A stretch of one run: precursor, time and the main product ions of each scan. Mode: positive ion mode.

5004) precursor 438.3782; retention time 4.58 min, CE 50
# Abundant (above 25% of base peak)
69.907,75.981,133.086,144.920

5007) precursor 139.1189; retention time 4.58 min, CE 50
# Less abundant (5-25%)
126.096
# Abundant (above 25% of base peak)
92.110,121.040,139.123

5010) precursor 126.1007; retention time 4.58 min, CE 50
# Less abundant (5-25%)
47.256,72.591,81.045,82.424,86.391
# Abundant (above 25% of base peak)
109.075,126.101

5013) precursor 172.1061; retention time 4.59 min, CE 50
# Low abundance (below 5%)
67.054,109.101,113.069,172.106
# Less abundant (5-25%)
109.075
# Abundant (above 25% of base peak)
126.101

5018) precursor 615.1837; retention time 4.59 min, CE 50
# Less abundant (5-25%)
71.075,322.145,482.135,495.139,498.152,557.159
# Abundant (above 25% of base peak)
496.151,497.156,556.169,615.183

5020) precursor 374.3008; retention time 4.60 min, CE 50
# Abundant (above 25% of base peak)
51.185,57.384,59.318,82.633,153.990,199.036,340.330

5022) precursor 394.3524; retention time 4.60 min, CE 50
# Abundant (above 25% of base peak)
87.065,98.889,229.196,394.348

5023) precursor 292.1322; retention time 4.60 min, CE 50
# Abundant (above 25% of base peak)
60.081,67.097,119.025,233.919

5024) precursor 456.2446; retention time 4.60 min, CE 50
# Less abundant (5-25%)
63.980
# Abundant (above 25% of base peak)
110.071

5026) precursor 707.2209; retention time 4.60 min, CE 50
# Abundant (above 25% of base peak)
151.017,331.733,348.942,498.142,558.165,617.185

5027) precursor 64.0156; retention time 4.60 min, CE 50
# Abundant (above 25% of base peak)
45.061,53.491,54.513

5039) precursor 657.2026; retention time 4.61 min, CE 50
# Abundant (above 25% of base peak)
80.989,114.964,119.510,130.240,149.565,153.740,163.291,224.115

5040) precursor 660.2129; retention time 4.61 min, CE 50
# Less abundant (5-25%)
93.983,125.899,336.108,483.125,616.302
# Abundant (above 25% of base peak)
497.143,498.152,557.162,616.178

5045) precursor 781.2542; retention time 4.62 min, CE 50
# Low abundance (below 5%)
468.105,482.120,657.205
# Less abundant (5-25%)
483.125
# Abundant (above 25% of base peak)
497.142,498.150,557.163,616.176

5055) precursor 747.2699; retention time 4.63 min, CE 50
# Less abundant (5-25%)
482.130
# Abundant (above 25% of base peak)
497.141,498.150,557.167,616.176

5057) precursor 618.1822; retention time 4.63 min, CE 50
# Less abundant (5-25%)
148.849,326.020
# Abundant (above 25% of base peak)
499.151,500.151,501.143,560.169

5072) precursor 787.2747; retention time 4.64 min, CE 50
# Less abundant (5-25%)
250.819,391.999,542.220
# Abundant (above 25% of base peak)
497.142,498.150,557.163,616.177

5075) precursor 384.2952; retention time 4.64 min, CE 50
# Abundant (above 25% of base peak)
52.748,54.367,58.456,59.049,89.615,103.024,129.664,140.165

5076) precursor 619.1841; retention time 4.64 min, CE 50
# Less abundant (5-25%)
130.948,185.185,293.714,485.120,486.123,498.145
# Abundant (above 25% of base peak)
499.151,500.149,501.147,560.162

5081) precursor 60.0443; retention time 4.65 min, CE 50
# Low abundance (below 5%)
42.034
# Abundant (above 25% of base peak)
43.018,60.044

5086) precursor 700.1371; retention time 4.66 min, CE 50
# Abundant (above 25% of base peak)
93.973,218.702

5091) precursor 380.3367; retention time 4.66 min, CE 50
# Abundant (above 25% of base peak)
99.100,147.053,196.831,329.365

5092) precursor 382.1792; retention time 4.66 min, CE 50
# Less abundant (5-25%)
61.249,101.689,203.627,273.280
# Abundant (above 25% of base peak)
121.775,126.025,185.098

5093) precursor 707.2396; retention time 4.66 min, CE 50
# Abundant (above 25% of base peak)
88.769,136.782,218.053,248.885,617.185

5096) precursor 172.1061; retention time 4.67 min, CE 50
# Low abundance (below 5%)
67.054,99.090,137.069,172.106
# Less abundant (5-25%)
109.074
# Abundant (above 25% of base peak)
126.101

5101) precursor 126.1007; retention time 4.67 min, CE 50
# Low abundance (below 5%)
116.936
# Less abundant (5-25%)
97.074,99.090
# Abundant (above 25% of base peak)
109.074,126.101

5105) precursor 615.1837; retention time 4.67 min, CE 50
# Less abundant (5-25%)
467.105,481.128,482.132,495.141,498.152,557.163
# Abundant (above 25% of base peak)
496.149,497.155,556.170,615.183

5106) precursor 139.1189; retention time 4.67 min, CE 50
# Less abundant (5-25%)
47.053,83.060,121.039
# Abundant (above 25% of base peak)
92.110,139.123

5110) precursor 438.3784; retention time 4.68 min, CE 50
# Abundant (above 25% of base peak)
62.833,67.526,89.060,119.432,120.434,137.651,168.769,227.269

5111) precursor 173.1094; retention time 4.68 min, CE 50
# Abundant (above 25% of base peak)
42.893,46.897,50.704,94.510,94.530,126.101,127.105

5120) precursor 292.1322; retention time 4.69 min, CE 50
# Less abundant (5-25%)
125.017,201.033
# Abundant (above 25% of base peak)
60.081,157.043

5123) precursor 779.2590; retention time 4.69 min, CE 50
# Less abundant (5-25%)
356.044
# Abundant (above 25% of base peak)
495.148,496.155,555.169,614.178

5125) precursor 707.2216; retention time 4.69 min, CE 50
# Abundant (above 25% of base peak)
154.618,185.009,558.161,617.174

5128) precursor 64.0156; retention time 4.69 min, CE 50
# Abundant (above 25% of base peak)
45.217,46.006,48.340,48.665,52.855,54.381,55.037,56.158,59.509,59.861

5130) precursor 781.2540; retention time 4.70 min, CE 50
# Low abundance (below 5%)
468.103,482.119,657.200
# Less abundant (5-25%)
483.127
# Abundant (above 25% of base peak)
497.142,498.150,557.163,616.176

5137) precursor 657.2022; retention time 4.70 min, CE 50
# Abundant (above 25% of base peak)
69.965,79.148,86.956,155.762,205.050

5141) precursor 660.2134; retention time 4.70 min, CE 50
# Less abundant (5-25%)
380.396,483.128,571.537
# Abundant (above 25% of base peak)
497.144,498.151,557.162,616.176

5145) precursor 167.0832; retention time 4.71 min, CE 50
# Low abundance (below 5%)
94.074
# Less abundant (5-25%)
104.057,120.081
# Abundant (above 25% of base peak)
121.084

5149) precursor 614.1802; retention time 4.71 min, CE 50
# Low abundance (below 5%)
465.096,466.108,482.133,494.135
# Less abundant (5-25%)
480.124,481.132
# Abundant (above 25% of base peak)
495.147,496.155,555.167,614.180

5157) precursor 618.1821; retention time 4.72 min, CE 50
# Less abundant (5-25%)
192.980,485.119,486.125,498.149,559.167
# Abundant (above 25% of base peak)
499.149,500.149,501.143,560.165

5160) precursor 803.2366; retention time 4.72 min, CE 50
# Abundant (above 25% of base peak)
521.141,557.173,594.173,616.182,656.172

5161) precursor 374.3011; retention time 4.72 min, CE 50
# Abundant (above 25% of base peak)
106.697,109.575

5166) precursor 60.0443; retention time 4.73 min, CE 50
# Low abundance (below 5%)
42.034
# Abundant (above 25% of base peak)
43.018,60.044

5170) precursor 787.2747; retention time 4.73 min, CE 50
# Less abundant (5-25%)
192.771,483.122,664.794
# Abundant (above 25% of base peak)
497.142,498.150,557.163,616.176

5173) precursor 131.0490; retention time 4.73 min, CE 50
# Less abundant (5-25%)
121.049
# Abundant (above 25% of base peak)
86.097,103.054

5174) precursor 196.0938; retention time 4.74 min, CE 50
# Abundant (above 25% of base peak)
45.033,45.097,46.772,152.056

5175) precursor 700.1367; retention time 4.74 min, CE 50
# Abundant (above 25% of base peak)
94.531,135.742,498.387,623.680

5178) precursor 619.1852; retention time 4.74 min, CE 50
# Less abundant (5-25%)
130.876,418.417,486.130,499.151,558.170
# Abundant (above 25% of base peak)
500.148,501.143,560.164

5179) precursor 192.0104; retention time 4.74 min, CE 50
# Abundant (above 25% of base peak)
49.070,60.081,169.007,180.048

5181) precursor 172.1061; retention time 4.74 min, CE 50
# Low abundance (below 5%)
99.090,113.069,137.069,172.106
# Less abundant (5-25%)
109.074
# Abundant (above 25% of base peak)
126.101

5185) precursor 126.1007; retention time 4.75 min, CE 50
# Low abundance (below 5%)
97.074
# Less abundant (5-25%)
99.090
# Abundant (above 25% of base peak)
109.074,126.101

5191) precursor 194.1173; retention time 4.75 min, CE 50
# Abundant (above 25% of base peak)
46.345,47.183,64.113,87.792,135.044,139.392,194.118

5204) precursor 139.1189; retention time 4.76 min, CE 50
# Less abundant (5-25%)
46.064,47.053,121.040,139.123
# Abundant (above 25% of base peak)
92.110

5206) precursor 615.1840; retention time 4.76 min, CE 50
# Less abundant (5-25%)
417.872,482.135,495.143,498.149,532.078,557.164
# Abundant (above 25% of base peak)
496.150,497.155,556.168,615.182

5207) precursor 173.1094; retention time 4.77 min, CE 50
# Less abundant (5-25%)
41.852,49.427,53.653,64.456,102.055
# Abundant (above 25% of base peak)
126.101,127.105

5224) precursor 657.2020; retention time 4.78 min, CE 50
# Abundant (above 25% of base peak)
109.748,203.340,274.979,276.157,276.409

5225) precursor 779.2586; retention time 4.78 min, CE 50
# Less abundant (5-25%)
146.994,179.185
# Abundant (above 25% of base peak)
495.148,496.155,555.169,614.184

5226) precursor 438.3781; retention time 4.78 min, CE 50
# Abundant (above 25% of base peak)
89.060,200.075,237.995,342.897,384.967

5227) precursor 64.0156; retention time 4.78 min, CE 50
# Abundant (above 25% of base peak)
48.091

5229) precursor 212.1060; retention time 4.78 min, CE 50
# Abundant (above 25% of base peak)
58.065,93.912,168.068

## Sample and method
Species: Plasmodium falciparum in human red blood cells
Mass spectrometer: Thermo Orbitrap Exploris 240
Sample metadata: treatment: vehicle (DMSO); health: infected; material: red blood cells; time: 12 h; strain: PfD7-GFP; chromatography: HILIC; Atlantis Premier BEH Z-HILIC (100 x 2.1mm, 1.7um)
Title: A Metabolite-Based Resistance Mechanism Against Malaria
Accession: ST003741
